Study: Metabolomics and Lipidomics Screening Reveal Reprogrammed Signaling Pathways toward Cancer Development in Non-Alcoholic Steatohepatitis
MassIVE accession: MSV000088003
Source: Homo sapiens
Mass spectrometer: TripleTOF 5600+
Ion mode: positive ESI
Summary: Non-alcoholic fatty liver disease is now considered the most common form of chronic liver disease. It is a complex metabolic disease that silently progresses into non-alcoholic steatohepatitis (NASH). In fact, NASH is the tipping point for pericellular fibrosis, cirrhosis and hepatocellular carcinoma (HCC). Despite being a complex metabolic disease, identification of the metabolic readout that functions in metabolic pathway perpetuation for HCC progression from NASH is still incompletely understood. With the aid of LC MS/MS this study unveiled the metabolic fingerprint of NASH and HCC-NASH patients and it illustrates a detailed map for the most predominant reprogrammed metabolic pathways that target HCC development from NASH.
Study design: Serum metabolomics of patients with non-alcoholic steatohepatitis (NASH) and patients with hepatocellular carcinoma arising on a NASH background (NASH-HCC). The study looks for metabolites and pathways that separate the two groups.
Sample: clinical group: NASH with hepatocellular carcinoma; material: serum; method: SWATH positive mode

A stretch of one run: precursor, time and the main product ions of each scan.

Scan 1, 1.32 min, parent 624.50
| m/z | rel. int. |
|---|---|
| 191.039 | 249 |
| 206.893 | 345 |
| 208.890 | 214 |
| 216.922 | 999 |
| 218.920 | 338 |
| 226.951 | 421 |
| 232.897 | 247 |
| 254.822 | 386 |
| 256.819 | 533 |
| 258.818 | 276 |
| 264.852 | 257 |
| 266.849 | 235 |
| 372.736 | 208 |
| 380.773 | 206 |
| 382.767 | 282 |
| 392.797 | 258 |
| 500.682 | 231 |
| 508.715 | 229 |

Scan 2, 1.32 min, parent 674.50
| m/z | rel. int. |
|---|---|
| 191.042 | 287 |
| 206.895 | 290 |
| 208.893 | 173 |
| 216.923 | 999 |
| 218.921 | 325 |
| 226.953 | 476 |
| 232.898 | 257 |
| 254.826 | 254 |
| 256.824 | 321 |
| 264.855 | 217 |
| 392.799 | 210 |
| 400.830 | 187 |
| 402.827 | 185 |
| 430.700 | 200 |
| 442.726 | 173 |
| 500.683 | 186 |
| 556.650 | 175 |
| 568.672 | 183 |

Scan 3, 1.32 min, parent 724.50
| m/z | rel. int. |
|---|---|
| 191.041 | 223 |
| 206.895 | 241 |
| 216.923 | 999 |
| 218.920 | 333 |
| 226.953 | 459 |
| 232.898 | 294 |
| 256.822 | 236 |
| 390.800 | 230 |
| 392.797 | 296 |
| 402.827 | 198 |
| 508.714 | 213 |
| 576.703 | 205 |
| 586.729 | 200 |
| 702.650 | 256 |
| 704.648 | 281 |
| 712.677 | 246 |
| 714.673 | 202 |
| 722.702 | 208 |

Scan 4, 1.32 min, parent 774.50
| m/z | rel. int. |
|---|---|
| 216.922 | 999 |
| 218.920 | 352 |
| 226.951 | 622 |
| 256.820 | 292 |
| 382.766 | 289 |
| 392.796 | 313 |
| 440.727 | 274 |
| 508.713 | 286 |
| 636.653 | 296 |
| 664.525 | 280 |
| 752.573 | 386 |
| 754.571 | 338 |
| 760.604 | 425 |
| 762.605 | 471 |
| 764.590 | 391 |
| 768.635 | 317 |
| 770.633 | 420 |
| 772.632 | 328 |

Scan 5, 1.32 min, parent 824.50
| m/z | rel. int. |
|---|---|
| 216.922 | 999 |
| 226.952 | 594 |
| 558.637 | 329 |
| 684.586 | 364 |
| 752.572 | 380 |
| 782.445 | 371 |
| 800.509 | 494 |
| 802.502 | 747 |
| 804.497 | 541 |
| 806.508 | 483 |
| 808.537 | 544 |
| 810.529 | 759 |
| 812.530 | 610 |
| 814.523 | 492 |
| 816.524 | 537 |
| 818.556 | 502 |
| 820.559 | 585 |
| 822.549 | 637 |

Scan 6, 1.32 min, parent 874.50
| m/z | rel. int. |
|---|---|
| 216.924 | 999 |
| 226.953 | 786 |
| 780.449 | 470 |
| 784.446 | 469 |
| 790.476 | 578 |
| 792.478 | 556 |
| 800.509 | 825 |
| 802.503 | 731 |
| 804.499 | 479 |
| 806.489 | 502 |
| 808.540 | 559 |
| 810.531 | 692 |
| 812.539 | 681 |
| 814.519 | 519 |
| 818.557 | 464 |
| 852.551 | 449 |
| 856.573 | 538 |
| 859.547 | 449 |

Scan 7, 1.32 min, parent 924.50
| m/z | rel. int. |
|---|---|
| 216.924 | 999 |
| 226.953 | 640 |
| 790.476 | 699 |
| 792.476 | 824 |
| 794.470 | 708 |
| 796.478 | 630 |
| 798.506 | 826 |
| 800.507 | 948 |
| 802.500 | 923 |
| 804.498 | 737 |
| 806.480 | 611 |
| 808.532 | 900 |
| 810.535 | 802 |
| 812.531 | 636 |
| 902.558 | 739 |
| 904.550 | 703 |
| 906.542 | 771 |
| 908.572 | 731 |

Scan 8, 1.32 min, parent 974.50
| m/z | rel. int. |
|---|---|
| 216.923 | 783 |
| 226.951 | 645 |
| 780.446 | 688 |
| 782.447 | 773 |
| 784.442 | 616 |
| 790.477 | 799 |
| 792.470 | 731 |
| 794.462 | 612 |
| 796.443 | 739 |
| 798.475 | 650 |
| 952.503 | 646 |
| 954.523 | 999 |
| 956.533 | 919 |
| 958.516 | 658 |
| 960.516 | 738 |
| 962.501 | 586 |
| 970.511 | 785 |
| 972.469 | 671 |

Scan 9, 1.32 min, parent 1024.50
| m/z | rel. int. |
|---|---|
| 216.923 | 601 |
| 226.952 | 596 |
| 780.443 | 738 |
| 782.443 | 835 |
| 784.436 | 494 |
| 1001.484 | 503 |
| 1002.461 | 999 |
| 1004.466 | 942 |
| 1006.458 | 905 |
| 1008.463 | 613 |
| 1010.461 | 725 |
| 1012.491 | 654 |
| 1014.491 | 756 |
| 1016.485 | 848 |
| 1018.479 | 706 |
| 1019.459 | 548 |
| 1020.467 | 697 |
| 1022.488 | 798 |

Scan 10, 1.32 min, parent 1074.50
| m/z | rel. int. |
|---|---|
| 216.923 | 552 |
| 226.951 | 623 |
| 790.469 | 590 |
| 800.503 | 852 |
| 802.493 | 606 |
| 804.495 | 538 |
| 806.472 | 504 |
| 1052.406 | 813 |
| 1054.402 | 886 |
| 1056.406 | 764 |
| 1058.398 | 820 |
| 1060.405 | 892 |
| 1062.429 | 973 |
| 1064.412 | 999 |
| 1066.404 | 905 |
| 1068.417 | 621 |
| 1070.429 | 813 |
| 1072.437 | 831 |

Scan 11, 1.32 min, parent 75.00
| m/z | rel. int. |
|---|---|
| 51.019 | 57 |
| 53.037 | 89 |
| 56.048 | 426 |
| 59.048 | 999 |
| 61.026 | 63 |
| 64.014 | 584 |
| 67.017 | 199 |
| 68.015 | 66 |
| 70.065 | 679 |
| 72.079 | 793 |
| 73.078 | 482 |

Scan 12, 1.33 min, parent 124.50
| m/z | rel. int. |
|---|---|
| 56.051 | 52 |
| 59.050 | 20 |
| 62.982 | 22 |
| 64.016 | 130 |
| 68.981 | 21 |
| 70.065 | 97 |
| 72.081 | 34 |
| 80.948 | 999 |
| 82.017 | 27 |
| 82.945 | 328 |
| 84.047 | 110 |
| 84.082 | 157 |
| 85.085 | 21 |
| 90.978 | 184 |
| 104.107 | 31 |
| 120.002 | 21 |

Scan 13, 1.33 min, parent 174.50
| m/z | rel. int. |
|---|---|
| 60.056 | 49 |
| 70.065 | 383 |
| 80.948 | 999 |
| 82.945 | 461 |
| 84.081 | 145 |
| 90.977 | 227 |
| 96.922 | 66 |
| 110.072 | 177 |
| 116.071 | 83 |
| 130.088 | 123 |
| 138.053 | 60 |
| 138.906 | 80 |
| 151.047 | 58 |
| 152.032 | 64 |
| 156.075 | 63 |
| 157.085 | 83 |
| 158.093 | 51 |
| 171.099 | 69 |

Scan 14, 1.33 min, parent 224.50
| m/z | rel. int. |
|---|---|
| 80.947 | 999 |
| 82.944 | 402 |
| 90.976 | 408 |
| 96.921 | 168 |
| 98.917 | 80 |
| 120.003 | 48 |
| 134.018 | 54 |
| 138.906 | 45 |
| 158.963 | 86 |
| 159.050 | 58 |
| 164.920 | 48 |
| 177.062 | 65 |
| 191.040 | 171 |
| 191.074 | 46 |
| 203.052 | 668 |
| 204.054 | 122 |
| 218.088 | 39 |
| 219.083 | 150 |

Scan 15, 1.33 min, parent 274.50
| m/z | rel. int. |
|---|---|
| 80.947 | 999 |
| 82.944 | 339 |
| 86.096 | 60 |
| 90.976 | 155 |
| 96.921 | 117 |
| 104.106 | 230 |
| 138.906 | 79 |
| 140.903 | 64 |
| 191.041 | 82 |
| 196.865 | 65 |
| 198.862 | 71 |
| 206.894 | 143 |
| 208.891 | 93 |
| 216.922 | 172 |
| 218.919 | 66 |
| 219.081 | 75 |
| 221.018 | 562 |
| 222.021 | 87 |

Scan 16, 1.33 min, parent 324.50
| m/z | rel. int. |
|---|---|
| 80.947 | 999 |
| 82.944 | 370 |
| 90.976 | 215 |
| 96.921 | 194 |
| 104.106 | 143 |
| 138.906 | 119 |
| 191.042 | 358 |
| 196.866 | 184 |
| 198.862 | 177 |
| 203.053 | 237 |
| 206.895 | 330 |
| 208.893 | 225 |
| 216.924 | 525 |
| 218.922 | 248 |
| 221.019 | 634 |
| 280.094 | 923 |
| 281.098 | 130 |
| 301.144 | 162 |

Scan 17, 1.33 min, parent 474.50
| m/z | rel. int. |
|---|---|
| 80.947 | 297 |
| 191.040 | 317 |
| 196.864 | 198 |
| 198.863 | 252 |
| 206.894 | 409 |
| 208.891 | 309 |
| 216.922 | 999 |
| 218.920 | 427 |
| 226.951 | 332 |
| 232.896 | 190 |
| 254.824 | 322 |
| 256.821 | 460 |
| 258.819 | 172 |
| 264.853 | 203 |
| 266.849 | 227 |
| 280.093 | 245 |
| 382.767 | 184 |
| 467.104 | 176 |

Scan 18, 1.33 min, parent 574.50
| m/z | rel. int. |
|---|---|
| 191.042 | 228 |
| 198.863 | 204 |
| 206.895 | 392 |
| 208.891 | 283 |
| 216.923 | 999 |
| 218.920 | 306 |
| 226.952 | 331 |
| 232.898 | 174 |
| 254.826 | 317 |
| 256.823 | 423 |
| 258.819 | 195 |
| 264.855 | 208 |
| 266.851 | 240 |
| 382.770 | 242 |
| 390.801 | 180 |
| 392.797 | 242 |
| 440.727 | 182 |
| 450.755 | 185 |

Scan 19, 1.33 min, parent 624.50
| m/z | rel. int. |
|---|---|
| 191.042 | 280 |
| 198.863 | 217 |
| 206.895 | 351 |
| 208.892 | 251 |
| 216.924 | 999 |
| 218.921 | 316 |
| 226.953 | 455 |
| 232.898 | 255 |
| 254.826 | 440 |
| 256.823 | 638 |
| 258.820 | 260 |
| 264.856 | 269 |
| 266.852 | 286 |
| 372.740 | 227 |
| 380.771 | 214 |
| 382.769 | 335 |
| 392.799 | 288 |
| 508.716 | 253 |

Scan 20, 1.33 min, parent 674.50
| m/z | rel. int. |
|---|---|
| 191.042 | 318 |
| 206.895 | 303 |
| 208.893 | 194 |
| 216.923 | 999 |
| 218.922 | 325 |
| 226.953 | 483 |
| 232.899 | 247 |
| 254.826 | 262 |
| 256.823 | 355 |
| 266.851 | 187 |
| 382.768 | 195 |
| 390.801 | 192 |
| 392.798 | 233 |
| 400.830 | 196 |
| 430.701 | 226 |
| 432.696 | 190 |
| 440.726 | 199 |
| 566.671 | 209 |

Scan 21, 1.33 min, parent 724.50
| m/z | rel. int. |
|---|---|
| 191.041 | 262 |
| 206.894 | 253 |
| 216.923 | 999 |
| 218.920 | 361 |
| 226.952 | 548 |
| 232.897 | 278 |
| 254.824 | 209 |
| 256.821 | 210 |
| 382.766 | 226 |
| 390.798 | 246 |
| 392.798 | 324 |
| 508.715 | 217 |
| 576.705 | 254 |
| 586.733 | 206 |
| 702.652 | 323 |
| 704.648 | 279 |
| 712.682 | 261 |
| 714.672 | 268 |

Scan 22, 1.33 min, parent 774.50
| m/z | rel. int. |
|---|---|
| 191.041 | 285 |
| 216.923 | 999 |
| 218.920 | 316 |
| 226.952 | 580 |
| 256.821 | 290 |
| 382.766 | 296 |
| 392.796 | 341 |
| 430.697 | 297 |
| 508.713 | 285 |
| 634.664 | 290 |
| 752.577 | 404 |
| 754.580 | 316 |
| 760.605 | 485 |
| 762.605 | 451 |
| 764.606 | 378 |
| 766.585 | 278 |
| 770.636 | 456 |
| 772.633 | 451 |

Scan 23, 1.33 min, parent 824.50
| m/z | rel. int. |
|---|---|
| 216.923 | 999 |
| 226.953 | 548 |
| 558.643 | 386 |
| 566.673 | 397 |
| 684.585 | 428 |
| 752.579 | 431 |
| 800.509 | 507 |
| 802.500 | 884 |
| 804.495 | 688 |
| 806.520 | 577 |
| 808.534 | 647 |
| 810.533 | 901 |
| 812.532 | 766 |
| 814.521 | 562 |
| 816.525 | 661 |
| 818.563 | 668 |
| 820.562 | 722 |
| 822.562 | 614 |

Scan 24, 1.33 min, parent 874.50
| m/z | rel. int. |
|---|---|
| 216.924 | 999 |
| 226.953 | 710 |
| 782.444 | 599 |
| 790.476 | 559 |
| 792.477 | 675 |
| 794.468 | 560 |
| 798.497 | 658 |
| 800.507 | 796 |
| 802.504 | 643 |
| 804.495 | 626 |
| 806.491 | 566 |
| 808.523 | 754 |
| 810.534 | 649 |
| 812.533 | 675 |
| 814.516 | 536 |
| 818.568 | 561 |
| 820.552 | 525 |
| 822.559 | 518 |

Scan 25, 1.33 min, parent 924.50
| m/z | rel. int. |
|---|---|
| 216.923 | 953 |
| 790.478 | 918 |
| 792.478 | 782 |
| 794.467 | 740 |
| 796.461 | 735 |
| 800.505 | 999 |
| 802.505 | 949 |
| 804.500 | 876 |
| 806.490 | 707 |
| 808.531 | 890 |
| 810.537 | 863 |
| 812.534 | 815 |
| 902.551 | 660 |
| 904.548 | 684 |
| 906.570 | 780 |
| 908.593 | 730 |
| 912.575 | 717 |
| 916.510 | 715 |

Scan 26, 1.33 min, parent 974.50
| m/z | rel. int. |
|---|---|
| 216.922 | 841 |
| 226.951 | 655 |
| 780.443 | 867 |
| 782.444 | 994 |
| 784.444 | 706 |
| 788.470 | 722 |
| 790.466 | 860 |
| 792.474 | 780 |
| 796.463 | 645 |
| 798.448 | 754 |
| 802.491 | 639 |
| 952.507 | 892 |
| 954.512 | 905 |
| 956.526 | 820 |
| 958.524 | 778 |
| 960.515 | 755 |
| 962.502 | 717 |
| 966.540 | 999 |

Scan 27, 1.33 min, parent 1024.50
| m/z | rel. int. |
|---|---|
| 216.923 | 691 |
| 780.442 | 637 |
| 782.444 | 653 |
| 784.435 | 638 |
| 1002.458 | 750 |
| 1004.464 | 784 |
| 1006.443 | 999 |
| 1008.458 | 843 |
| 1010.444 | 827 |
| 1011.474 | 572 |
| 1012.466 | 868 |
| 1014.475 | 965 |
| 1016.468 | 865 |
| 1017.452 | 540 |
| 1018.479 | 577 |
| 1020.456 | 698 |
| 1022.478 | 713 |
| 1024.486 | 900 |

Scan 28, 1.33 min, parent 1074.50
| m/z | rel. int. |
|---|---|
| 798.483 | 482 |
| 800.502 | 725 |
| 802.487 | 603 |
| 804.489 | 475 |
| 808.475 | 524 |
| 1052.395 | 921 |
| 1053.453 | 504 |
| 1054.401 | 999 |
| 1056.392 | 809 |
| 1058.406 | 840 |
| 1060.404 | 959 |
| 1062.416 | 852 |
| 1064.429 | 902 |
| 1065.443 | 592 |
| 1066.413 | 924 |
| 1068.421 | 795 |
| 1070.440 | 797 |
| 1072.455 | 803 |

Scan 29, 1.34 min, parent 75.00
| m/z | rel. int. |
|---|---|
| 51.022 | 75 |
| 53.000 | 38 |
| 53.013 | 174 |
| 55.017 | 39 |
| 55.055 | 78 |
| 58.061 | 80 |
| 59.047 | 999 |
| 60.078 | 41 |
| 64.013 | 318 |
| 67.019 | 86 |
| 70.065 | 88 |
| 72.081 | 360 |

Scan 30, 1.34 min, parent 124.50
| m/z | rel. int. |
|---|---|
| 56.049 | 48 |
| 58.066 | 42 |
| 60.080 | 22 |
| 64.016 | 114 |
| 70.066 | 99 |
| 72.081 | 24 |
| 80.948 | 999 |
| 82.945 | 311 |
| 84.046 | 43 |
| 84.080 | 122 |
| 90.978 | 205 |
| 104.108 | 64 |
| 110.071 | 33 |
| 116.073 | 26 |
| 118.086 | 21 |
